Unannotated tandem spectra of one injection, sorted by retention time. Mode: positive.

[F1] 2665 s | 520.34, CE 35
184.03;999 | 502.39;671

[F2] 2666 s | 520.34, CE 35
184.09;999 | 502.40;700

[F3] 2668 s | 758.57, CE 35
381.36;255 | 399.18;292 | 430.84;262 | 461.38;208 | 476.21;266 | 478.73;337
495.85;327 | 496.75;455 | 497.51;282 | 502.56;742 | 615.72;342 | 617.50;999
630.60;206 | 659.71;231 | 660.68;202 | 697.28;302 | 699.46;284 | 704.76;313
720.99;238 | 739.03;357 | 740.14;283 | 740.86;333

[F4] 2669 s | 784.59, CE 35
385.27;93 | 386.46;212 | 504.43;292 | 520.43;186 | 522.42;89 | 599.51;112
600.64;206 | 601.84;145 | 628.85;80 | 641.25;80 | 642.47;433 | 643.58;788
645.92;80 | 686.70;168 | 723.67;201 | 724.46;999 | 725.59;502 | 729.71;87
740.69;108 | 748.43;110 | 749.70;98 | 765.65;156

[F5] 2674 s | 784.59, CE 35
385.36;54 | 386.67;40 | 387.55;150 | 421.21;42 | 502.48;167 | 504.39;238
518.36;52 | 520.47;133 | 522.52;92 | 577.89;113 | 600.82;52 | 642.01;281
642.81;477 | 643.68;788 | 685.80;160 | 686.59;134 | 696.49;51 | 704.83;49
724.33;999 | 725.49;363 | 739.37;56 | 766.36;264

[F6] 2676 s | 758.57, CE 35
465.39;160 | 478.75;203 | 479.41;186 | 496.75;276 | 497.42;499 | 502.50;999
503.53;698 | 504.50;555 | 521.13;153 | 531.83;160 | 599.76;137 | 616.60;197
617.70;951 | 618.79;530 | 661.58;197 | 700.08;178 | 715.34;155 | 716.45;187
717.67;326 | 740.82;136 | 741.47;391 | 742.86;284

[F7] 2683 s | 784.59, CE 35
380.41;69 | 385.39;92 | 386.29;89 | 387.40;179 | 500.42;77 | 502.59;136
504.61;112 | 520.37;189 | 522.33;124 | 570.42;88 | 599.40;78 | 600.51;171
627.58;94 | 640.79;93 | 642.56;534 | 643.56;734 | 656.16;137 | 724.39;999
725.42;438 | 752.70;65 | 765.69;89 | 766.53;124

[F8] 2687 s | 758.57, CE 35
335.30;255 | 465.33;191 | 466.48;491 | 467.39;735 | 479.54;280 | 496.80;739
502.75;415 | 503.65;999 | 504.53;479 | 514.31;218 | 519.49;353 | 530.71;209
533.38;464 | 534.67;775 | 535.46;471 | 580.58;190 | 617.30;827 | 618.48;407
661.46;204 | 700.56;190 | 741.60;500 | 742.29;230

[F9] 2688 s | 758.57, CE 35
465.25;174 | 466.33;393 | 467.34;409 | 479.47;316 | 496.70;999 | 497.58;216
502.60;329 | 503.50;498 | 504.55;254 | 533.22;290 | 534.27;323 | 535.50;644
536.77;297 | 580.87;240 | 616.57;221 | 617.51;492 | 618.58;725 | 619.51;294
661.53;254 | 740.72;319 | 741.68;326 | 742.64;285

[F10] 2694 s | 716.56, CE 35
349.23;88 | 405.49;47 | 437.34;52 | 461.39;206 | 512.27;47 | 519.27;50
536.23;79 | 574.57;68 | 575.54;211 | 601.61;93 | 617.43;191 | 618.53;99
663.39;47 | 697.26;190 | 698.35;999 | 699.33;81

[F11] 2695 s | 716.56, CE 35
333.28;54 | 349.16;82 | 405.37;136 | 437.35;100 | 461.40;275 | 536.29;192
554.56;59 | 573.90;127 | 574.65;49 | 575.59;149 | 587.53;80 | 601.59;116
617.47;167 | 618.52;147 | 641.52;42 | 697.44;294 | 698.51;999 | 699.32;86

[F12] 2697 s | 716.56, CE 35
333.29;49 | 349.25;79 | 350.40;63 | 404.68;40 | 405.43;65 | 407.31;41
437.26;90 | 461.31;243 | 536.29;115 | 572.95;42 | 574.32;121 | 575.55;133
585.51;42 | 600.82;61 | 601.68;140 | 617.41;106 | 618.48;120 | 631.03;50
656.76;75 | 697.42;359 | 698.44;999 | 699.41;156

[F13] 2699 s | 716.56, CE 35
349.24;40 | 437.36;73 | 459.36;46 | 461.36;111 | 536.31;256 | 574.52;144
600.90;41 | 601.82;91 | 617.50;167 | 618.57;61 | 657.04;66 | 661.47;41
679.72;44 | 680.74;47 | 697.76;507 | 698.55;999 | 699.66;64

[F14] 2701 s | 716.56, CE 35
405.20;54 | 408.52;47 | 437.15;70 | 461.26;154 | 536.38;209 | 554.21;69
574.61;80 | 601.72;123 | 617.63;202 | 618.63;119 | 671.37;44 | 697.58;410
698.45;999 | 699.48;84

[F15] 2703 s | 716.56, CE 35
349.25;41 | 437.52;95 | 461.40;179 | 519.41;40 | 536.40;106 | 574.50;45
575.46;83 | 601.53;122 | 617.48;125 | 618.52;68 | 672.33;69 | 697.74;249
698.53;999

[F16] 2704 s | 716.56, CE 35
285.32;42 | 349.37;49 | 433.34;46 | 437.25;64 | 459.41;43 | 461.41;233
519.24;45 | 536.17;130 | 573.68;66 | 575.56;212 | 601.50;98 | 603.38;55
617.47;148 | 618.56;187 | 635.27;46 | 679.67;67 | 680.70;77 | 697.69;316
698.44;999 | 699.36;111

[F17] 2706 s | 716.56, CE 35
349.35;49 | 461.33;117 | 536.46;138 | 553.94;50 | 561.63;45 | 573.68;115
574.51;122 | 575.46;133 | 601.62;88 | 617.54;222 | 618.48;133 | 636.44;44
641.88;42 | 659.73;61 | 671.70;51 | 696.69;50 | 697.74;467 | 698.52;999
699.36;180

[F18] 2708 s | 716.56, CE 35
349.42;112 | 405.38;72 | 437.29;86 | 459.40;79 | 461.34;242 | 536.46;197
562.77;42 | 573.29;55 | 574.39;109 | 575.39;103 | 600.57;48 | 601.52;78
617.48;185 | 618.59;66 | 641.25;74 | 697.68;619 | 698.47;999 | 699.09;101

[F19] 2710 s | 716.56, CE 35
349.39;57 | 437.41;49 | 461.43;176 | 536.36;51 | 554.61;73 | 575.49;140
617.56;107 | 618.69;59 | 656.91;51 | 697.45;289 | 698.40;999 | 699.44;95

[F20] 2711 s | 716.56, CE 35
349.27;83 | 405.20;64 | 459.38;61 | 460.67;62 | 461.39;103 | 535.52;53
536.31;152 | 574.83;108 | 575.72;93 | 601.62;120 | 617.44;134 | 618.55;129
680.80;48 | 697.70;379 | 698.51;999 | 699.25;146

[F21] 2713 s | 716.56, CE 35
349.39;55 | 405.27;60 | 437.48;51 | 461.38;129 | 519.29;51 | 536.38;91
573.40;62 | 574.48;104 | 575.58;145 | 601.76;94 | 617.49;201 | 618.57;163
681.23;44 | 697.49;449 | 698.49;999 | 699.26;106

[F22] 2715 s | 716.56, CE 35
349.47;88 | 437.42;67 | 461.42;173 | 536.44;111 | 574.49;64 | 575.64;116
601.59;126 | 617.54;124 | 618.64;130 | 629.79;44 | 657.73;68 | 670.53;45
697.47;362 | 698.47;999 | 699.48;95

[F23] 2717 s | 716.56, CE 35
349.35;40 | 405.39;52 | 437.16;53 | 460.84;51 | 461.54;102 | 536.47;102
554.14;48 | 574.53;52 | 575.58;112 | 601.59;84 | 617.42;93 | 618.44;46
657.36;58 | 697.46;280 | 698.43;999 | 699.64;43

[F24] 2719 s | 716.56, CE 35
387.24;44 | 405.48;42 | 437.44;44 | 461.48;109 | 535.77;48 | 536.50;137
574.80;135 | 575.61;153 | 586.51;43 | 601.52;98 | 617.55;95 | 618.43;97
697.56;369 | 698.52;999 | 699.22;67

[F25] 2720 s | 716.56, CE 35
437.35;52 | 461.31;85 | 536.37;88 | 574.61;49 | 575.56;111 | 601.47;53
617.55;91 | 618.59;58 | 697.63;399 | 698.49;999 | 699.36;122

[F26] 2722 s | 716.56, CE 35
367.36;60 | 459.38;42 | 461.41;121 | 536.35;149 | 574.71;66 | 575.68;101
600.68;44 | 601.56;76 | 617.45;100 | 618.58;102 | 697.50;170 | 698.43;999
699.46;84

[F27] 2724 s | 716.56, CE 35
333.16;79 | 405.28;73 | 407.42;99 | 435.16;68 | 437.30;52 | 459.28;52
461.24;140 | 535.56;57 | 536.50;168 | 561.38;55 | 572.98;51 | 574.86;83
575.63;195 | 601.62;205 | 617.52;205 | 618.38;134 | 639.41;51 | 657.62;60
697.01;167 | 697.80;514 | 698.54;999 | 699.46;85

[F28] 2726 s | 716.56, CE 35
367.51;57 | 437.44;104 | 461.29;200 | 535.43;95 | 536.46;149 | 574.86;134
575.64;107 | 601.41;114 | 617.59;142 | 618.60;79 | 657.59;47 | 697.76;464
698.51;999 | 699.39;188

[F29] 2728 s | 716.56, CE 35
461.49;178 | 536.11;98 | 574.52;73 | 575.40;105 | 617.46;148 | 618.58;70
657.42;43 | 697.50;200 | 698.50;999

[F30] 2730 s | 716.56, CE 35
461.35;148 | 536.18;95 | 573.45;86 | 574.70;104 | 575.60;102 | 600.38;51
601.55;72 | 617.63;119 | 618.65;104 | 655.39;42 | 697.48;220 | 698.43;999
699.30;150

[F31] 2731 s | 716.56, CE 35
437.36;60 | 461.41;105 | 536.31;93 | 574.70;78 | 575.52;150 | 601.65;110
617.40;104 | 618.43;74 | 657.62;42 | 697.62;335 | 698.50;999 | 699.25;70

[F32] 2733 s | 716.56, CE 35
461.40;171 | 535.51;70 | 536.41;64 | 574.68;86 | 575.56;158 | 601.48;104
617.58;104 | 618.70;113 | 645.37;44 | 657.36;41 | 671.34;40 | 672.47;43
681.15;59 | 697.49;333 | 698.45;999 | 699.53;126

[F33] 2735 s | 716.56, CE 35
349.20;54 | 437.66;46 | 461.35;97 | 536.35;197 | 573.47;80 | 574.62;101
575.45;177 | 596.67;40 | 601.67;108 | 617.53;88 | 618.64;106 | 630.14;45
697.46;410 | 698.47;999 | 699.40;110

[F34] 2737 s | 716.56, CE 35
331.26;45 | 333.35;45 | 387.49;66 | 423.39;47 | 437.37;51 | 457.40;49
461.41;288 | 536.51;122 | 573.42;52 | 574.52;120 | 575.55;277 | 576.86;47
600.11;81 | 601.62;151 | 603.88;105 | 617.77;91 | 618.55;139 | 657.61;78
679.51;45 | 697.72;905 | 698.57;999 | 699.38;120

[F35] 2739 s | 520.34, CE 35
184.05;311 | 502.42;999

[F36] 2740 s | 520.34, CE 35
184.08;296 | 502.41;999

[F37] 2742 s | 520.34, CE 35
184.17;279 | 502.38;999

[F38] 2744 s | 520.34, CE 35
184.06;295 | 502.41;999

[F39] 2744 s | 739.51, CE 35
596.90;95 | 597.53;999 | 598.50;106

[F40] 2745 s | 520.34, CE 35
184.09;293 | 502.43;999

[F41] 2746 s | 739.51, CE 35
597.51;999 | 598.62;104

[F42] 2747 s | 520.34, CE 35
184.08;298 | 502.39;999

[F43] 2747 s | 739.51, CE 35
596.90;88 | 597.53;999 | 598.55;124

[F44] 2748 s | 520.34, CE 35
184.11;301 | 502.40;999

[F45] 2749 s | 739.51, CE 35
597.52;999 | 598.49;101

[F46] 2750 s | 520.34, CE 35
184.16;267 | 502.42;999

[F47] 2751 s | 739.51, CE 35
596.90;93 | 597.52;999 | 598.51;108

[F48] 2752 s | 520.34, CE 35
184.07;303 | 502.45;999

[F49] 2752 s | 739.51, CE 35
597.50;999 | 598.50;113

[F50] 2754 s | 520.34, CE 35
184.17;318 | 502.44;999

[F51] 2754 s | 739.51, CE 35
597.50;999 | 598.59;106

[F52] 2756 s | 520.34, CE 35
184.09;274 | 502.40;999

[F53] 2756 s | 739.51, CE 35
597.48;999 | 598.51;114

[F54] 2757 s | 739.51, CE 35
597.47;999 | 598.57;106

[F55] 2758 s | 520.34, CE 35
184.04;282 | 502.43;999

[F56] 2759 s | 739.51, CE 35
597.51;999 | 598.62;113

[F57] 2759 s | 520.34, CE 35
184.10;277 | 502.37;999

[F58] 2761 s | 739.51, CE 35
597.49;999 | 598.49;115

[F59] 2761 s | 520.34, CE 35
184.11;308 | 502.39;999

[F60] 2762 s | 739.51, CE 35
597.48;999 | 598.51;108

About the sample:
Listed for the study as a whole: Medicago truncatula, blank sample
Instrument: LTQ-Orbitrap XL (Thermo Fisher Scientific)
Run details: organism: Medicago truncatula; cultivar: Jemalong A17; tissue: shoot; treatment: 34S-labeled
Project: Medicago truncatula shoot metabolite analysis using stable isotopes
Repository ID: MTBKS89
